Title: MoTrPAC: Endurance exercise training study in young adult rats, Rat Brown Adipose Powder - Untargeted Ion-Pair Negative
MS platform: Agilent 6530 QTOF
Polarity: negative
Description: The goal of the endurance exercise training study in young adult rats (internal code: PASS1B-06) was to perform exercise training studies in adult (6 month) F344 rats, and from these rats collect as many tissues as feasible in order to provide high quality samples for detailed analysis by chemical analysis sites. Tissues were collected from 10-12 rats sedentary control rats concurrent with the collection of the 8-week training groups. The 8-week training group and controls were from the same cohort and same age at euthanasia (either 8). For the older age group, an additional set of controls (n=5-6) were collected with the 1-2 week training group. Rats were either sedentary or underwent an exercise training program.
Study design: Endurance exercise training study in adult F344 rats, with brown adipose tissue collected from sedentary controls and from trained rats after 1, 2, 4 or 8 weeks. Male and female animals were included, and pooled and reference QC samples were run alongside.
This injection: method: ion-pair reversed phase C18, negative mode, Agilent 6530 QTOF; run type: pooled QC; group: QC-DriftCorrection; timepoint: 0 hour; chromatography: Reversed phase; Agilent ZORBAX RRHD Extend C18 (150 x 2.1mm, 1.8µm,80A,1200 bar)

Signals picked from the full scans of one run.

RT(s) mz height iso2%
20 59.015 1.6e4 -
20 310.203 1.1e4 -
62 627.032 1.7e4 -
62 749.008 1.3e4 -
63 582.996 1.4e5 -
63 665.001 9.6e4 19
63 762.980 9.0e4 -
63 305.032 8.9e4 -
63 844.986 5.4e4 -
63 942.964 4.7e4 -
63 926.990 3.8e4 -
63 584.997 2.5e4 -
63 643.007 2.5e4 -
63 405.011 1.4e4 -
63 1002.975 1.3e4 -
63 494.971 1.3e4 -
63 854.941 1.1e4 -
63 568.027 1.1e4 -
65 860.960 7.4e4 38
65 352.954 1.8e4 -
65 944.965 1.8e4 -
65 548.913 1.3e4 -
67 141.021 2.7e5 -
67 598.971 1.8e5 28
67 418.986 1.6e5 17
67 696.951 1.6e5 33
67 614.946 1.5e5 32
67 680.977 1.4e5 26
67 500.991 1.3e5 -
67 778.956 1.3e5 33
67 516.966 1.3e5 25
67 794.931 1.2e5 43
67 321.006 1.1e5 -
67 434.960 1.0e5 20
67 712.926 9.9e4 41
67 876.936 9.6e4 40
67 336.980 7.6e4 11
67 892.911 6.9e4 49
67 958.941 6.9e4 42
67 532.940 6.9e4 25
